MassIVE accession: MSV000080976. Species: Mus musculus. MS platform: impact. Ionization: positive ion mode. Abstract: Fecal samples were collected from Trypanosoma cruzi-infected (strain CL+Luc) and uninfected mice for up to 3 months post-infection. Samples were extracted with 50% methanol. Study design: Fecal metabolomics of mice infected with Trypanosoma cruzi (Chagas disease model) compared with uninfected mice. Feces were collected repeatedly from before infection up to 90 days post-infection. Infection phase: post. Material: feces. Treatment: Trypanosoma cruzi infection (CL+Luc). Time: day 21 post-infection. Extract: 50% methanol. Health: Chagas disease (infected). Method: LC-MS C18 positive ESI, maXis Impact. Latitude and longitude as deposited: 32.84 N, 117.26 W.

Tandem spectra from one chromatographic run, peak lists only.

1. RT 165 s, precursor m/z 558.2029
peak 70.072 I=18;
peak 84.050 I=20;
peak 126.059 I=100;
peak 138.059 I=64;
peak 144.069 I=25;
peak 168.069 I=23;
peak 204.090 I=24;
peak 213.125 I=12;
peak 304.108 I=14;
peak 335.111 I=16;
peak 351.065 I=12;
peak 395.133 I=13;
peak 414.153 I=13;
peak 423.160 I=17;
peak 445.159 I=52;
peak 445.664 I=21;
peak 448.141 I=36;
peak 463.118 I=16;
peak 467.177 I=13;
peak 484.663 I=23;
peak 498.168 I=28;
peak 498.668 I=20;
peak 499.170 I=16;
peak 507.669 I=54;
peak 508.171 I=23;
peak 527.192 I=15;
peak 549.191 I=12;
peak 549.691 I=15

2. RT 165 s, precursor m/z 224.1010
peak 84.086 I=6;
peak 91.059 I=6;
peak 103.059 I=5;
peak 107.054 I=100;
peak 108.058 I=6;
peak 110.073 I=5;
peak 119.054 I=12;
peak 121.068 I=8;
peak 134.099 I=14;
peak 147.046 I=8;
peak 162.058 I=4;
peak 174.988 I=18;
peak 184.973 I=12

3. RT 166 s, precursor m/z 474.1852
peak 132.048 I=5;
peak 259.123 I=7;
peak 284.118 I=9;
peak 302.128 I=10;
peak 327.122 I=41;
peak 328.125 I=5;
peak 345.134 I=100;
peak 346.135 I=23

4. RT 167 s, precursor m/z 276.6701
peak 84.086 I=11;
peak 86.101 I=27;
peak 107.052 I=13;
peak 110.078 I=7;
peak 116.075 I=16;
peak 119.058 I=14;
peak 120.085 I=12;
peak 121.081 I=6;
peak 136.081 I=100;
peak 137.084 I=11;
peak 146.065 I=11;
peak 156.084 I=7;
peak 158.097 I=16;
peak 169.082 I=11;
peak 175.124 I=56;
peak 177.143 I=7;
peak 184.078 I=6;
peak 186.096 I=6;
peak 192.106 I=7;
peak 193.136 I=27;
peak 202.056 I=6;
peak 206.096 I=10;
peak 234.958 I=24;
peak 237.126 I=14;
peak 238.159 I=17;
peak 252.967 I=13;
peak 274.196 I=6;
peak 275.115 I=9

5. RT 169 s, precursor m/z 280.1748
peak 70.071 I=15;
peak 84.086 I=19;
peak 86.102 I=37;
peak 91.060 I=9;
peak 107.055 I=36;
peak 109.082 I=13;
peak 114.107 I=9;
peak 120.085 I=11;
peak 121.075 I=9;
peak 129.106 I=10;
peak 136.070 I=26;
peak 137.064 I=100;
peak 146.064 I=38;
peak 147.117 I=12;
peak 149.065 I=12;
peak 161.110 I=9;
peak 162.054 I=15;
peak 164.095 I=9;
peak 175.127 I=51;
peak 177.142 I=17;
peak 184.038 I=11;
peak 188.036 I=9;
peak 192.154 I=15;
peak 193.137 I=84;
peak 194.168 I=11;
peak 202.052 I=15;
peak 220.138 I=20;
peak 238.159 I=17

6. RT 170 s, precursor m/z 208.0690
peak 116.054 I=12;
peak 134.064 I=16;
peak 144.049 I=24;
peak 148.044 I=8;
peak 162.059 I=100;
peak 163.062 I=6

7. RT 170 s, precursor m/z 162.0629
peak 89.044 I=38;
peak 105.051 I=5;
peak 106.070 I=6;
peak 107.054 I=13;
peak 116.054 I=100;
peak 117.060 I=10;
peak 133.057 I=10;
peak 134.064 I=37;
peak 144.049 I=55;
peak 145.054 I=10;
peak 148.042 I=4;
peak 162.060 I=38

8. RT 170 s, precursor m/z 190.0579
peak 89.045 I=9;
peak 92.056 I=9;
peak 104.055 I=4;
peak 106.070 I=5;
peak 107.053 I=4;
peak 116.054 I=37;
peak 134.065 I=27;
peak 144.049 I=45;
peak 148.044 I=17;
peak 162.059 I=100;
peak 163.064 I=7;
peak 170.064 I=4;
peak 188.037 I=6

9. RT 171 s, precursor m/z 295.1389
peak 84.049 I=14;
peak 84.085 I=8;
peak 86.102 I=10;
peak 103.059 I=9;
peak 107.055 I=8;
peak 108.051 I=17;
peak 110.077 I=6;
peak 119.054 I=5;
peak 120.086 I=100;
peak 121.089 I=9;
peak 126.059 I=12;
peak 131.053 I=5;
peak 136.080 I=31;
peak 144.106 I=6;
peak 162.060 I=16;
peak 166.055 I=7;
peak 166.091 I=16;
peak 186.097 I=14;
peak 206.044 I=5;
peak 208.059 I=14;
peak 224.054 I=12;
peak 226.051 I=9;
peak 232.101 I=8;
peak 234.035 I=7;
peak 250.029 I=5;
peak 251.142 I=15;
peak 252.047 I=21;
peak 268.042 I=6

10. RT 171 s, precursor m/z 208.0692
peak 116.054 I=13;
peak 134.064 I=17;
peak 144.049 I=27;
peak 148.044 I=8;
peak 162.059 I=100;
peak 163.062 I=6

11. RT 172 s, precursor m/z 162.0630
peak 89.044 I=41;
peak 91.059 I=5;
peak 105.049 I=5;
peak 106.070 I=9;
peak 107.053 I=14;
peak 116.054 I=100;
peak 117.060 I=12;
peak 128.029 I=4;
peak 133.056 I=12;
peak 134.064 I=40;
peak 144.049 I=76;
peak 145.054 I=9;
peak 162.059 I=51

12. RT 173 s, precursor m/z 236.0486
peak 84.085 I=4;
peak 86.101 I=5;
peak 105.062 I=5;
peak 116.054 I=9;
peak 133.058 I=31;
peak 134.064 I=20;
peak 135.036 I=6;
peak 135.097 I=7;
peak 144.049 I=23;
peak 146.028 I=5;
peak 146.066 I=5;
peak 148.044 I=7;
peak 148.080 I=6;
peak 160.043 I=7;
peak 161.051 I=55;
peak 162.059 I=100;
peak 163.062 I=7;
peak 163.092 I=4;
peak 176.074 I=13;
peak 178.053 I=34;
peak 190.054 I=5;
peak 192.037 I=6;
peak 202.022 I=10;
peak 208.010 I=5;
peak 210.047 I=14;
peak 218.014 I=4;
peak 220.032 I=11;
peak 228.058 I=9

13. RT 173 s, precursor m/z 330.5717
peak 134.065 I=4;
peak 144.048 I=5;
peak 162.059 I=100;
peak 163.062 I=10;
peak 190.054 I=5;
peak 202.021 I=8;
peak 210.047 I=8;
peak 220.031 I=9;
peak 228.057 I=6;
peak 238.042 I=13;
peak 246.010 I=6;
peak 254.036 I=7;
peak 256.052 I=15;
peak 264.022 I=16;
peak 282.031 I=40;
peak 300.042 I=7

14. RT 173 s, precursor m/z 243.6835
peak 70.069 I=7;
peak 72.087 I=15;
peak 84.087 I=11;
peak 85.033 I=10;
peak 86.102 I=19;
peak 110.075 I=9;
peak 116.075 I=13;
peak 120.085 I=11;
peak 130.099 I=11;
peak 134.066 I=8;
peak 144.048 I=13;
peak 156.117 I=6;
peak 158.097 I=16;
peak 162.059 I=100;
peak 175.123 I=29;
peak 185.170 I=8;
peak 188.037 I=13;
peak 190.023 I=6;
peak 192.034 I=8;
peak 202.019 I=6;
peak 208.032 I=9;
peak 210.048 I=22;
peak 218.018 I=6;
peak 220.031 I=17;
peak 226.043 I=6;
peak 228.056 I=13;
peak 236.026 I=13;
peak 238.041 I=26

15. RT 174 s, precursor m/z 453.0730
peak 110.075 I=6;
peak 116.074 I=4;
peak 130.091 I=6;
peak 136.079 I=5;
peak 156.079 I=4;
peak 162.059 I=26;
peak 163.059 I=4;
peak 190.054 I=6;
peak 202.022 I=5;
peak 208.064 I=7;
peak 210.047 I=4;
peak 220.031 I=7;
peak 228.057 I=6;
peak 230.047 I=7;
peak 231.110 I=5;
peak 238.041 I=14;
peak 244.061 I=4;
peak 244.128 I=4;
peak 245.189 I=4;
peak 246.012 I=12;
peak 254.039 I=4;
peak 256.053 I=13;
peak 264.022 I=24;
peak 265.025 I=5;
peak 282.031 I=100;
peak 283.036 I=12;
peak 300.041 I=16;
peak 373.180 I=5

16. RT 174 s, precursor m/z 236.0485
peak 84.086 I=11;
peak 86.102 I=6;
peak 105.063 I=8;
peak 107.055 I=8;
peak 110.078 I=6;
peak 116.054 I=10;
peak 120.083 I=6;
peak 124.056 I=8;
peak 133.056 I=22;
peak 134.064 I=18;
peak 135.033 I=5;
peak 136.079 I=6;
peak 144.049 I=18;
peak 146.062 I=5;
peak 148.043 I=7;
peak 155.021 I=11;
peak 161.052 I=40;
peak 162.059 I=100;
peak 163.061 I=12;
peak 167.076 I=5;
peak 176.077 I=7;
peak 178.053 I=23;
peak 184.015 I=5;
peak 192.036 I=6;
peak 208.028 I=5;
peak 210.048 I=15;
peak 220.030 I=9;
peak 228.059 I=8

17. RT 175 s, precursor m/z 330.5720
peak 144.047 I=6;
peak 162.059 I=100;
peak 163.062 I=12;
peak 190.053 I=7;
peak 192.037 I=7;
peak 202.021 I=7;
peak 208.066 I=5;
peak 210.047 I=10;
peak 220.032 I=13;
peak 228.057 I=11;
peak 229.157 I=4;
peak 236.025 I=4;
peak 238.041 I=16;
peak 246.011 I=8;
peak 254.036 I=9;
peak 256.052 I=20;
peak 264.022 I=18;
peak 282.032 I=53;
peak 283.034 I=4;
peak 300.045 I=9

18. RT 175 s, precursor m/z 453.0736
peak 86.103 I=13;
peak 110.076 I=26;
peak 120.087 I=20;
peak 129.106 I=14;
peak 130.090 I=18;
peak 136.080 I=31;
peak 138.058 I=12;
peak 162.059 I=43;
peak 173.134 I=8;
peak 177.066 I=9;
peak 190.054 I=8;
peak 213.128 I=10;
peak 228.055 I=9;
peak 230.045 I=9;
peak 238.042 I=11;
peak 244.061 I=9;
peak 245.188 I=13;
peak 246.011 I=11;
peak 256.051 I=15;
peak 264.018 I=33;
peak 280.120 I=22;
peak 282.030 I=100;
peak 283.031 I=12;
peak 297.146 I=9;
peak 300.041 I=20;
peak 373.180 I=20;
peak 403.182 I=10;
peak 421.197 I=10

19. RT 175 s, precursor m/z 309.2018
peak 72.086 I=6;
peak 97.081 I=4;
peak 110.077 I=4;
peak 114.107 I=17;
peak 137.064 I=100;
peak 138.068 I=9;
peak 162.060 I=5;
peak 179.074 I=21;
peak 249.163 I=7;
peak 250.147 I=52;
peak 251.151 I=8;
peak 292.168 I=21

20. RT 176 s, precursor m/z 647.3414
peak 116.075 I=25;
peak 126.059 I=77;
peak 138.059 I=9;
peak 168.069 I=9;
peak 183.117 I=8;
peak 186.080 I=10;
peak 197.132 I=9;
peak 200.143 I=85;
peak 201.146 I=10;
peak 204.090 I=54;
peak 211.111 I=10;
peak 217.122 I=85;
peak 218.125 I=10;
peak 227.106 I=8;
peak 228.138 I=100;
peak 229.140 I=13;
peak 270.147 I=10;
peak 283.180 I=10;
peak 311.174 I=10;
peak 312.159 I=18;
peak 329.185 I=79;
peak 330.187 I=12;
peak 340.189 I=29;
peak 403.222 I=13;
peak 426.238 I=8;
peak 431.216 I=27;
peak 444.248 I=13;
peak 532.263 I=28

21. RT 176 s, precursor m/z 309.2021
peak 114.107 I=14;
peak 137.064 I=100;
peak 138.068 I=10;
peak 146.064 I=5;
peak 162.059 I=5;
peak 179.074 I=20;
peak 249.163 I=9;
peak 250.148 I=42;
peak 251.151 I=6;
peak 292.166 I=11

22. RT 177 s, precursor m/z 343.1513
peak 70.071 I=21;
peak 84.086 I=16;
peak 86.102 I=26;
peak 108.049 I=11;
peak 110.073 I=16;
peak 121.078 I=20;
peak 122.083 I=12;
peak 126.060 I=14;
peak 138.060 I=35;
peak 147.059 I=41;
peak 148.063 I=27;
peak 155.121 I=16;
peak 162.059 I=24;
peak 163.042 I=11;
peak 170.076 I=14;
peak 179.080 I=33;
peak 199.044 I=15;
peak 200.145 I=10;
peak 212.089 I=12;
peak 217.053 I=18;
peak 232.091 I=14;
peak 240.103 I=62;
peak 247.061 I=12;
peak 254.048 I=17;
peak 261.110 I=100;
peak 274.113 I=11;
peak 283.121 I=19;
peak 321.124 I=13

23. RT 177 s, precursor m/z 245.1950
peak 69.075 I=6;
peak 72.086 I=7;
peak 79.060 I=4;
peak 84.085 I=14;
peak 85.033 I=10;
peak 86.101 I=100;
peak 102.096 I=10;
peak 103.059 I=5;
peak 110.077 I=9;
peak 116.055 I=5;
peak 120.086 I=12;
peak 123.122 I=6;
peak 128.109 I=5;
peak 130.070 I=11;
peak 130.096 I=5;
peak 144.049 I=6;
peak 155.121 I=13;
peak 162.059 I=33;
peak 175.123 I=6;
peak 178.082 I=5;
peak 192.037 I=5;
peak 194.076 I=5;
peak 209.102 I=10;
peak 210.047 I=10;
peak 220.027 I=6;
peak 228.057 I=9;
peak 230.082 I=6;
peak 238.040 I=7

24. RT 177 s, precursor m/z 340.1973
peak 70.071 I=5;
peak 86.100 I=5;
peak 94.070 I=5;
peak 110.077 I=5;
peak 116.073 I=5;
peak 119.064 I=6;
peak 120.071 I=5;
peak 120.085 I=6;
peak 121.080 I=23;
peak 130.070 I=4;
peak 130.091 I=6;
peak 136.080 I=5;
peak 147.060 I=100;
peak 148.061 I=7;
peak 162.059 I=5;
peak 163.090 I=12;
peak 170.076 I=4;
peak 175.125 I=4;
peak 178.053 I=23;
peak 179.078 I=5;
peak 181.100 I=4;
peak 240.102 I=8;
peak 261.109 I=9;
peak 274.159 I=5;
peak 278.153 I=6;
peak 322.179 I=20

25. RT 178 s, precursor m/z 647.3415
peak 84.050 I=10;
peak 116.075 I=32;
peak 126.059 I=88;
peak 138.060 I=9;
peak 168.070 I=10;
peak 183.116 I=11;
peak 186.080 I=10;
peak 199.112 I=12;
peak 200.143 I=85;
peak 201.144 I=11;
peak 204.090 I=57;
peak 211.111 I=11;
peak 217.122 I=89;
peak 218.124 I=11;
peak 228.138 I=100;
peak 229.140 I=15;
peak 270.148 I=17;
peak 283.178 I=12;
peak 295.131 I=8;
peak 311.174 I=13;
peak 312.160 I=17;
peak 329.185 I=79;
peak 330.187 I=13;
peak 340.189 I=30;
peak 403.220 I=14;
peak 431.216 I=26;
peak 444.246 I=10;
peak 532.263 I=28

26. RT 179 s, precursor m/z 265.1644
peak 70.072 I=4;
peak 72.087 I=8;
peak 89.042 I=4;
peak 103.059 I=8;
peak 116.076 I=6;
peak 117.037 I=22;
peak 120.085 I=52;
peak 145.032 I=89;
peak 146.036 I=7;
peak 149.064 I=16;
peak 177.058 I=100;
peak 178.061 I=8

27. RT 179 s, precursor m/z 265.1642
peak 70.071 I=6;
peak 72.086 I=14;
peak 84.089 I=4;
peak 86.102 I=7;
peak 91.059 I=7;
peak 103.058 I=12;
peak 110.075 I=6;
peak 116.076 I=24;
peak 117.038 I=24;
peak 120.085 I=100;
peak 121.089 I=7;
peak 130.068 I=5;
peak 145.033 I=89;
peak 146.035 I=8;
peak 149.063 I=27;
peak 166.091 I=6;
peak 177.059 I=94;
peak 178.065 I=6

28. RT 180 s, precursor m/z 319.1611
peak 84.086 I=7;
peak 86.102 I=15;
peak 110.077 I=12;
peak 114.097 I=11;
peak 120.084 I=11;
peak 130.071 I=6;
peak 136.078 I=9;
peak 140.087 I=6;
peak 146.064 I=11;
peak 150.059 I=7;
peak 151.128 I=12;
peak 156.084 I=11;
peak 159.097 I=12;
peak 159.117 I=28;
peak 187.090 I=6;
peak 188.074 I=26;
peak 230.095 I=6;
peak 231.080 I=28;
peak 233.143 I=9;
peak 235.183 I=7;
peak 259.122 I=41;
peak 277.133 I=100;
peak 278.134 I=12;
peak 278.224 I=16;
peak 280.207 I=8;
peak 284.118 I=12;
peak 302.127 I=34;
peak 303.128 I=9

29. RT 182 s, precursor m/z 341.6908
peak 70.071 I=4;
peak 84.085 I=6;
peak 86.101 I=10;
peak 110.076 I=24;
peak 116.074 I=8;
peak 130.091 I=6;
peak 136.078 I=5;
peak 145.032 I=17;
peak 147.056 I=8;
peak 149.065 I=4;
peak 162.059 I=6;
peak 167.075 I=6;
peak 177.059 I=36;
peak 178.054 I=100;
peak 179.056 I=7;
peak 253.096 I=4;
peak 261.109 I=4

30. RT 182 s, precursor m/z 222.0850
peak 91.059 I=18;
peak 119.054 I=55;
peak 130.070 I=5;
peak 147.048 I=100;
peak 148.051 I=5
